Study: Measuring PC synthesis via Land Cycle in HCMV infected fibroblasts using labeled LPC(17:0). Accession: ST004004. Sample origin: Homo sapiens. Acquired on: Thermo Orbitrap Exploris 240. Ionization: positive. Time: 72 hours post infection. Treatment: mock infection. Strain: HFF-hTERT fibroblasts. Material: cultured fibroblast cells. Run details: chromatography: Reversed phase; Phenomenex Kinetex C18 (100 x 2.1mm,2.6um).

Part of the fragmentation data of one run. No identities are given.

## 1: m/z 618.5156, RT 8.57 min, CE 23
Ion m/z	intensity
583.5551	1
618.5150	100

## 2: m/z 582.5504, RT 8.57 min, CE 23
Ion m/z	intensity
71.0855	1
81.0698	1
83.0855	1
85.1012	1
95.0855	1
97.1010	1
109.1010	1
123.1168	1
135.1167	1
233.2262	1
251.2368	2
253.2525	1
582.5499	100

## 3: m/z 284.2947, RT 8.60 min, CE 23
Ion m/z	intensity
284.2947	100

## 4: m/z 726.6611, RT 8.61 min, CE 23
Ion m/z	intensity
102.1277	100
184.0737	37
202.0888	17
208.9222	10
316.7988	10
453.3598	10
682.9300	10

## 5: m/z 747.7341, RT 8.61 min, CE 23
Ion m/z	intensity
184.0733	100
185.0769	7
563.5024	3

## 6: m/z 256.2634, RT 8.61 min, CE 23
Ion m/z	intensity
256.2633	100

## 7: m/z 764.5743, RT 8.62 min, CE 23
Ion m/z	intensity
85.1014	3
102.1276	100
184.0733	61
185.0773	3
467.3768	8
491.3757	11
500.3964	5
575.5059	10
607.3907	12
640.6068	10
663.4526	24
732.3458	3

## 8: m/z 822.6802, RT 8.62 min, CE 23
Ion m/z	intensity
86.0964	1
184.0732	21
185.0765	2
420.8313	1
487.3345	1
577.5153	1
640.5991	1
743.8942	1
763.5693	1
764.5893	6
822.6793	100

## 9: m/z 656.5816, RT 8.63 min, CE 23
Ion m/z	intensity
202.0890	100
279.2159	49

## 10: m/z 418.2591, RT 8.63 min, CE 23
Ion m/z	intensity
51.0494	76
56.0597	71
74.0352	100
102.0615	82

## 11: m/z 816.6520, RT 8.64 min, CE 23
Ion m/z	intensity
184.0732	100
185.0769	10

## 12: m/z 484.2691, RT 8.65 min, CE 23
Ion m/z	intensity
71.0165	10
133.0863	16
202.0656	14
250.9806	10
289.7393	11
306.0272	9
398.3903	9
467.3571	18
484.2751	100

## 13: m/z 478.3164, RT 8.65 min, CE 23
Ion m/z	intensity
66.1269	87
66.6232	100
137.5747	88
207.1829	92
215.5919	76
230.8636	91
241.8198	85
302.5177	88

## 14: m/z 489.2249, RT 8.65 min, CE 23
Ion m/z	intensity
202.0656	2
252.1031	2
377.1867	2
429.7836	2
433.2520	4
489.2254	100

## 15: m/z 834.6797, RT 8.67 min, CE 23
Ion m/z	intensity
184.0732	1
355.0699	1
356.0694	1
357.0683	1
747.4899	1
834.6786	100

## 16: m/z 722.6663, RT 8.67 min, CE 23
Ion m/z	intensity
94.0767	39
102.1279	100
141.9392	39
184.0736	56
397.8832	41
520.5429	45

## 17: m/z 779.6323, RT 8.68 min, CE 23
Ion m/z	intensity
184.0732	100
655.6197	4
779.6289	27

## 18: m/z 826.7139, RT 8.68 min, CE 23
Ion m/z	intensity
184.0732	100
642.6179	4
643.6204	9
646.6486	39
664.6588	16
685.6115	14
739.5151	4
766.6118	6
767.6113	53

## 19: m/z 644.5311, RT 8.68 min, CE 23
Ion m/z	intensity
99.0048	1
103.9470	1
116.1473	1
166.0383	1
183.9162	1
219.2678	1
224.0964	1
322.1302	1
338.9126	1
638.3171	1
644.5313	100

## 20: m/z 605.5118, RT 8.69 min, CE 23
Ion m/z	intensity
605.5095	100

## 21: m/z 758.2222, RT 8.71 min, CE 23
Ion m/z	intensity
91.0573	3
149.0449	12
167.0551	8
184.0733	100
221.0847	12
225.0435	7
239.0951	22
252.9653	3
281.0511	26
295.1027	8
299.0616	96
301.9654	4
339.2906	4
341.0176	5
355.0697	38
355.0931	4
359.0283	35
367.3208	12
378.2778	6
381.3368	28
392.2919	4
395.3515	16
415.0368	38
429.0887	56
475.0051	9
503.1077	57
570.8598	3
758.2231	8

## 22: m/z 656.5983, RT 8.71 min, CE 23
Ion m/z	intensity
88.1119	1
656.5945	100

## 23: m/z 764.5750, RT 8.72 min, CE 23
Ion m/z	intensity
102.1276	18
184.0732	100
664.4571	3

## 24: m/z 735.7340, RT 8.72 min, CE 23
Ion m/z	intensity
129.8619	12
184.0733	100
185.0767	22
315.7993	12
323.8788	13
429.8576	13
482.5518	16
528.0851	13
622.7545	16
689.4658	15

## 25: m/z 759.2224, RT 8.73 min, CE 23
Ion m/z	intensity
149.0450	9
167.0555	4
184.0732	100
221.0842	7
225.0428	3
239.0954	11
281.0511	16
282.0518	7
299.0616	38
300.0619	19
339.2896	5
342.0180	5
355.0706	12
356.0712	11
359.0290	16
360.0283	9
367.3214	6
378.2771	4
381.3364	14
382.3405	4
395.3533	8
415.0378	12
416.0381	12
429.0886	14
430.0893	20
503.1074	12
504.1074	30
759.2291	4

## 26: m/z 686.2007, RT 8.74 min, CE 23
Ion m/z	intensity
91.0525	5
167.0561	6
174.8309	5
221.0844	15
225.0427	7
239.0952	11
240.0957	7
295.1028	9
299.0624	12
301.0589	7
341.0191	8
343.0163	10
355.0703	36
356.0695	22
357.0672	37
359.0292	24
360.0291	17
361.0261	25
373.0490	5
396.6523	5
429.0883	51
430.0889	45
431.0865	100
491.0519	6
686.2010	17

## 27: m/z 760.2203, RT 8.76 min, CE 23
Ion m/z	intensity
184.0733	100
299.0615	9
300.0620	4
301.0603	5
355.0711	3
357.0685	4
359.0286	4
416.0384	3
417.0345	4
429.0894	4
431.0851	7
504.1075	3
505.1065	6
619.6026	6

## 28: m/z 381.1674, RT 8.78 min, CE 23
Ion m/z	intensity
76.0631	2
153.0936	2
237.8435	2
269.8288	2
281.8220	2
381.1671	100

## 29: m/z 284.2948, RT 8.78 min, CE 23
Ion m/z	intensity
284.2945	100

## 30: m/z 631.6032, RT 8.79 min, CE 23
Ion m/z	intensity
133.0858	45
332.3193	99
344.3205	81
596.5662	100
